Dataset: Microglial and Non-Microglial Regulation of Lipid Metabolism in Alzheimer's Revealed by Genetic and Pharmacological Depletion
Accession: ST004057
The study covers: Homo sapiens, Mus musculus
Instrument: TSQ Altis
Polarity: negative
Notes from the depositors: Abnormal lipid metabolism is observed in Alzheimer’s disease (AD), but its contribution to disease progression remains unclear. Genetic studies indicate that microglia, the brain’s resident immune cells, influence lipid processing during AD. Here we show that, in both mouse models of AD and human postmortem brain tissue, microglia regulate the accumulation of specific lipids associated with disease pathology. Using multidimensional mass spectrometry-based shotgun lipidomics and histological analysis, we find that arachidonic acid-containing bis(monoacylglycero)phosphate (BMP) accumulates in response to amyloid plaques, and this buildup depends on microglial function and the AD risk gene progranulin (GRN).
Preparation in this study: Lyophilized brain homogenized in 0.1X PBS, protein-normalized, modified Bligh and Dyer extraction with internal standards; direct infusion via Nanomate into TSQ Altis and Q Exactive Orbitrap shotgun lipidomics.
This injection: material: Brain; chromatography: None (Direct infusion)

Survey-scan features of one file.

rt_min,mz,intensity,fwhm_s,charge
0.16,943.9,1.1e4,3,-
0.17,660.2,4.7e4,8,-
0.17,786.9,4.1e4,6,-
0.17,665.6,2.6e4,6,-
0.17,649.6,2.4e4,7,-
0.19,666.7,4.6e4,6,1
0.19,782.4,3.0e4,4,-
0.19,966.8,2.1e4,6,-
0.20,659.4,3.8e4,7,-
0.20,741.6,3.7e4,3,-
0.20,612.2,2.1e4,10,-
0.21,670.4,5.7e4,10,-
0.21,816.2,4.6e4,3,-
0.21,901.5,2.6e4,6,-
0.21,616.4,2.4e4,7,-
0.21,980.9,2.4e4,6,-
0.23,672.5,4.3e4,11,-
0.23,759.0,4.3e4,6,-
0.23,602.8,4.1e4,6,-
0.23,628.2,4.0e4,7,-
0.23,939.1,3.6e4,9,-
0.23,951.3,3.2e4,4,-
0.23,630.7,2.9e4,2,-
0.24,847.5,8.1e4,10,-
0.24,875.4,7.0e4,3,-
0.24,859.3,6.7e4,3,-
0.24,984.8,6.6e4,10,1
0.24,928.9,6.3e4,3,1
0.24,966.3,6.0e4,6,-
0.24,953.7,5.1e4,16,-
0.24,955.4,5.0e4,6,-
0.24,892.9,4.8e4,5,-
0.24,646.6,3.3e4,7,-
0.24,961.6,3.3e4,13,-
0.25,844.3,1.1e5,6,-
0.25,729.7,1.1e5,10,-
0.25,883.5,1.0e5,14,-
0.25,857.5,9.2e4,4,-
0.25,930.4,9.1e4,18,1
0.25,680.8,9.1e4,3,-
0.25,842.3,8.5e4,4,-
0.25,622.2,8.0e4,5,-
0.25,800.1,7.9e4,8,-
0.25,682.7,7.7e4,5,-
0.25,860.8,7.6e4,8,-
0.25,855.4,7.3e4,17,1
0.25,666.0,7.2e4,10,-
0.25,925.6,7.0e4,10,-
0.25,610.0,6.5e4,6,-
0.25,715.3,6.3e4,26,-
0.25,657.1,6.3e4,7,-
0.25,723.8,6.1e4,7,-
0.25,632.1,6.0e4,5,-
0.25,827.5,6.0e4,7,-
0.25,911.1,5.9e4,13,-
0.25,869.8,5.7e4,6,-
0.25,613.5,5.6e4,5,-
0.25,870.6,5.5e4,6,-
0.25,947.1,5.5e4,4,-
0.25,969.1,5.5e4,3,1
0.25,659.8,5.3e4,4,-
0.25,880.0,5.2e4,8,-
0.25,892.1,5.1e4,5,-
0.25,895.5,5.1e4,5,-
0.25,933.1,5.1e4,11,1
0.25,914.4,5.1e4,6,-
0.25,973.0,5.1e4,5,-
0.25,867.6,5.1e4,6,-
0.25,638.5,5.0e4,5,-
0.25,853.7,4.8e4,6,-
0.25,625.7,4.8e4,10,-
0.25,994.7,4.7e4,6,-
0.25,669.8,4.5e4,6,-
0.25,992.3,4.4e4,16,-
0.25,989.9,4.4e4,6,-
0.25,976.4,4.1e4,7,-
0.25,891.5,3.9e4,5,-
0.25,968.1,3.8e4,10,-
0.25,958.5,3.6e4,6,-
0.27,716.3,1.0e5,8,1
0.27,744.6,9.9e4,6,-
0.27,808.1,9.3e4,6,-
0.27,694.3,8.8e4,17,-
0.27,627.7,8.4e4,9,-
0.27,740.3,7.4e4,11,-
0.27,604.9,7.4e4,17,-
0.27,602.9,7.0e4,16,-
0.27,698.7,7.0e4,2,-
0.27,828.4,6.5e4,6,-
0.27,670.9,6.4e4,11,1
0.27,866.2,6.3e4,8,-
0.27,802.4,6.3e4,35,-
0.27,801.6,6.2e4,8,-
0.27,655.7,6.1e4,21,-
0.27,917.9,6.0e4,10,-
0.27,618.7,5.9e4,14,-
0.27,636.7,5.9e4,16,-
0.27,665.1,5.9e4,9,-
0.27,821.1,5.7e4,6,-
0.27,612.8,5.6e4,5,-
0.27,898.3,5.6e4,9,-
0.27,824.9,5.4e4,14,-
0.27,734.4,5.2e4,14,-
0.27,974.1,5.0e4,14,1
0.27,621.1,4.8e4,7,-
0.27,653.2,4.6e4,4,-
0.27,866.9,4.3e4,6,-
0.27,941.8,4.3e4,8,-
0.27,623.8,4.2e4,6,-
0.27,980.0,4.2e4,6,-
0.27,961.4,4.1e4,15,-
0.28,600.8,9.3e4,8,-
0.28,725.4,8.6e4,3,-
0.28,813.0,8.1e4,6,-
0.28,608.1,7.8e4,10,-
0.28,714.7,7.7e4,6,-
0.28,952.4,7.2e4,9,1
0.28,696.0,7.2e4,4,-
0.28,879.5,7.0e4,13,-
0.28,621.8,6.8e4,14,-
0.28,721.5,6.8e4,5,-
0.28,639.8,6.5e4,7,-
0.28,656.4,6.3e4,6,-
0.28,606.8,6.3e4,25,-
0.28,704.9,5.6e4,7,-
0.28,945.2,5.5e4,6,-
0.28,704.3,5.3e4,5,-
0.28,843.6,5.0e4,4,-
0.28,972.4,4.9e4,8,-
0.28,894.9,4.9e4,6,-
0.28,652.1,4.9e4,8,-
0.28,928.4,4.8e4,13,-
0.28,643.4,4.7e4,14,-
0.28,986.2,4.7e4,6,-
0.28,629.5,4.5e4,6,-
0.28,815.6,4.5e4,6,-
0.28,982.0,4.4e4,6,1
0.28,908.2,4.4e4,8,-
0.29,675.9,8.9e4,16,1
0.29,882.0,8.6e4,5,-
0.29,848.5,8.4e4,22,-
0.29,673.4,7.9e4,8,-
0.29,753.0,7.8e4,8,-
0.29,637.1,7.1e4,33,-
0.29,653.7,6.3e4,17,-
0.29,870.9,6.2e4,9,-
0.29,636.0,6.2e4,9,-
0.29,825.7,6.0e4,6,-
0.29,965.4,5.7e4,7,-
0.29,706.9,5.6e4,11,-
0.29,624.2,5.6e4,11,-
0.29,950.4,5.6e4,11,1
0.29,905.4,5.4e4,11,-
0.29,831.0,5.3e4,7,-
0.29,975.4,5.1e4,9,-
0.29,963.8,5.0e4,8,-
0.29,664.0,5.0e4,13,-
0.29,977.2,5.0e4,17,-
0.29,971.5,5.0e4,8,-
0.29,934.8,4.4e4,10,-
0.29,987.9,3.8e4,10,-
0.29,661.9,3.8e4,7,-
0.31,832.5,1.2e5,10,-
0.31,818.6,9.5e4,10,-
0.31,812.2,8.7e4,7,-
0.31,663.6,7.7e4,9,1
0.31,803.7,7.2e4,11,-
0.31,910.4,7.1e4,27,-
0.31,926.8,7.0e4,3,1
0.31,619.8,6.8e4,6,-
0.31,929.4,6.4e4,6,-
0.31,733.5,6.3e4,6,-
0.31,620.6,6.3e4,4,-
0.31,943.5,6.2e4,6,-
0.31,756.4,6.0e4,7,-
0.31,955.0,5.9e4,9,1
0.31,759.4,5.9e4,6,-
0.31,628.5,5.8e4,9,-
0.31,641.5,5.7e4,10,-
0.31,650.4,5.7e4,10,-
0.31,936.5,5.4e4,9,-
0.31,967.7,3.5e4,8,-
0.31,919.8,3.3e4,11,-
0.32,699.2,8.9e4,10,-
0.32,720.1,8.6e4,12,-
0.32,786.6,8.6e4,7,-
0.32,725.9,8.2e4,8,-
0.32,900.5,8.1e4,8,-
0.32,809.1,7.9e4,4,-
0.32,831.6,7.8e4,26,-
0.32,691.1,7.7e4,14,-
0.32,662.2,7.7e4,13,-
0.32,854.3,7.6e4,10,-
0.32,635.0,7.3e4,35,-
0.32,784.6,7.2e4,6,-
0.32,721.0,7.1e4,9,-
0.32,829.3,6.9e4,15,1
0.32,752.2,6.8e4,10,-
0.32,602.4,6.7e4,10,-
0.32,601.6,6.7e4,7,-
0.32,859.6,6.6e4,6,-
0.32,704.1,6.4e4,8,-
0.32,892.6,6.3e4,6,-
0.32,632.7,6.1e4,12,-
0.32,672.9,6.1e4,5,-
0.32,705.8,5.9e4,7,-
0.32,683.8,5.8e4,8,-
0.32,799.2,5.8e4,7,-
0.32,983.9,4.9e4,6,-
0.32,650.9,4.8e4,6,-
0.32,637.5,4.6e4,12,-
0.32,970.6,4.6e4,6,-
0.32,988.4,4.4e4,10,-
0.32,960.8,4.1e4,12,-
0.32,997.8,3.5e4,8,-
0.32,996.8,3.1e4,12,-
0.33,738.9,8.9e4,8,-
0.33,693.8,8.4e4,7,-
0.33,917.4,7.6e4,5,-
0.33,681.2,7.2e4,22,-
0.33,782.1,7.1e4,8,-
0.33,682.1,7.1e4,10,-
0.33,616.9,7.1e4,13,-
0.33,691.9,6.2e4,11,-
0.33,690.2,6.1e4,6,-
0.33,638.0,6.1e4,10,-
0.33,647.8,6.1e4,10,-
0.33,907.2,5.8e4,6,-
0.33,915.7,5.6e4,11,-
0.33,735.7,5.5e4,22,-
0.33,733.3,5.5e4,10,-
0.33,921.8,5.5e4,8,-
0.33,904.5,5.5e4,12,-
0.33,913.9,5.4e4,9,-
0.33,951.0,5.4e4,16,-
0.33,874.8,5.4e4,14,-
0.35,628.9,8.2e4,15,-
0.35,692.4,7.9e4,17,-
0.35,701.6,7.4e4,12,-
0.35,644.8,7.1e4,12,-
0.35,668.8,6.8e4,21,-
0.35,896.4,6.6e4,17,-
0.35,719.5,6.3e4,13,-
0.35,607.7,6.1e4,24,-
0.35,649.0,6.1e4,22,-
0.35,908.6,6.0e4,10,1
0.35,619.4,6.0e4,4,-
0.35,880.8,5.9e4,10,1
0.35,615.9,5.8e4,12,-
0.35,606.4,5.7e4,9,-
0.35,989.5,4.4e4,10,1
0.35,981.3,4.1e4,13,1
0.36,809.4,7.6e4,22,-
0.36,674.1,7.4e4,19,-
0.36,741.4,6.9e4,10,-
0.36,711.7,6.2e4,11,-
0.36,731.2,6.0e4,10,-
0.36,914.7,5.8e4,12,-
0.36,851.1,5.6e4,18,-
0.36,663.1,5.5e4,13,-
0.36,649.4,5.4e4,7,-
0.36,898.9,5.2e4,13,-
0.36,993.3,4.8e4,14,-
0.36,918.8,4.7e4,10,-
0.36,617.5,4.6e4,10,-
0.36,999.5,4.6e4,9,-
0.37,706.3,7.5e4,14,-
0.37,760.8,7.1e4,9,-
0.37,668.1,6.8e4,15,-
0.37,712.3,5.8e4,3,-
0.37,931.1,4.4e4,9,-
0.37,903.0,3.9e4,7,-
0.37,977.9,3.0e4,10,-
0.39,860.4,9.2e4,10,-
0.39,761.6,8.8e4,24,-
0.39,889.7,7.7e4,6,-
0.39,845.6,6.6e4,9,-
0.39,846.9,6.1e4,11,-
0.39,654.3,5.9e4,13,-
0.39,697.4,5.9e4,11,-
0.39,625.2,5.7e4,6,-
0.39,949.4,5.4e4,10,-
0.39,954.1,4.9e4,29,-
0.39,933.5,4.7e4,7,-
0.39,940.3,4.6e4,6,-
0.39,965.8,4.3e4,6,-
0.40,773.6,1.2e5,10,-
0.40,798.7,8.8e4,12,-
0.40,609.9,7.4e4,6,-
0.40,853.3,7.0e4,14,-
0.40,703.5,6.8e4,12,-
0.40,878.1,6.6e4,16,-
0.40,613.6,6.5e4,11,-
0.40,864.0,6.4e4,4,-
0.40,942.3,5.9e4,26,-
0.40,605.9,5.9e4,22,-
0.40,652.2,5.8e4,9,-
0.40,926.3,5.5e4,10,-
0.40,980.9,3.6e4,13,-
0.41,680.3,1.0e5,6,-
0.41,854.7,8.4e4,13,-
0.41,739.6,8.2e4,9,-
0.41,672.9,6.1e4,11,-
0.41,618.0,5.6e4,13,-
0.41,801.3,5.3e4,35,-
0.41,999.0,5.3e4,19,-
0.41,757.2,5.2e4,14,-
0.41,641.1,4.6e4,6,-
0.41,828.6,4.6e4,6,-
0.41,771.9,4.1e4,5,-
0.41,944.0,3.7e4,11,-
0.41,997.3,3.7e4,13,-
0.43,761.3,8.5e4,26,-
0.43,662.7,7.8e4,14,-
0.43,719.2,7.5e4,6,-
0.43,743.7,7.4e4,18,-
0.43,804.1,7.1e4,18,-
0.43,673.7,7.0e4,10,-
0.43,845.3,6.9e4,6,-
0.43,877.1,6.9e4,9,-
0.43,602.1,6.8e4,25,-
0.43,603.7,6.5e4,18,-
0.43,987.1,6.4e4,4,-
0.43,656.5,6.2e4,6,-
0.43,732.8,5.4e4,15,-
0.43,861.8,5.1e4,4,-
0.43,976.5,5.0e4,17,-
0.43,921.4,4.3e4,16,-
0.43,994.9,3.6e4,12,-
0.43,949.8,3.4e4,10,-
0.44,740.8,1.0e5,12,-
0.44,814.5,9.3e4,34,-
0.44,741.8,9.3e4,8,-
0.44,615.1,8.7e4,6,-
0.44,660.7,8.1e4,19,-
0.44,658.9,7.6e4,22,-
0.44,874.4,7.1e4,11,-
0.44,632.5,7.1e4,9,-
0.44,805.3,6.5e4,8,-
0.44,650.0,5.7e4,11,-
0.44,713.8,5.3e4,10,-
0.44,712.7,5.2e4,6,-
0.44,851.9,5.2e4,22,-
0.44,664.4,5.2e4,4,-
0.44,690.6,5.1e4,19,-
0.44,959.3,3.8e4,25,-
0.45,693.4,1.3e5,42,-
0.45,702.4,1.0e5,20,-
0.45,675.3,9.0e4,23,-
0.45,724.9,7.2e4,9,-
0.45,695.5,6.5e4,26,-
0.45,609.5,6.0e4,16,-
0.45,923.4,5.7e4,6,-
0.45,631.8,5.6e4,13,-
0.45,681.6,5.6e4,14,-
0.45,956.9,5.0e4,19,-
0.45,971.3,4.9e4,6,-
0.45,958.8,4.7e4,14,-
0.45,919.9,4.5e4,6,-
0.45,995.4,4.4e4,7,-
0.45,946.1,3.4e4,5,-
0.47,864.6,8.1e4,20,-
0.47,698.4,7.2e4,14,-
0.47,975.5,6.8e4,6,-
0.47,868.7,6.7e4,7,-
0.47,944.6,6.3e4,10,-
0.47,908.9,6.1e4,9,-
0.47,828.1,5.5e4,10,-
0.47,621.4,4.8e4,7,-
0.47,947.6,4.2e4,14,-
0.47,955.1,3.8e4,4,-
0.47,998.6,3.7e4,14,-
0.47,913.1,3.4e4,11,-
0.48,845.5,9.3e4,14,-
0.48,889.3,8.2e4,14,-
0.48,733.9,6.7e4,26,-
0.48,654.6,6.6e4,6,-
0.48,954.7,6.5e4,6,-
0.48,677.0,6.4e4,22,-
0.48,671.4,6.1e4,28,-
0.48,985.9,5.7e4,9,-
0.48,967.2,5.7e4,26,-
0.48,996.6,5.5e4,10,-
0.48,906.4,4.7e4,6,-
0.48,970.5,4.6e4,13,-
0.48,867.6,4.4e4,11,-
0.48,969.7,3.9e4,11,-
0.49,614.8,9.3e4,20,-
0.49,630.9,7.4e4,31,-
0.49,829.0,7.2e4,5,-
0.49,661.9,7.1e4,6,-
0.49,657.9,7.1e4,17,-
0.49,827.6,5.8e4,10,-
0.49,980.4,5.6e4,6,-
0.49,839.0,5.5e4,9,-
0.49,906.8,5.1e4,10,-
0.49,992.8,4.6e4,6,1
0.49,983.4,3.5e4,8,-
0.49,975.2,3.2e4,4,-
0.51,756.9,1.0e5,7,-
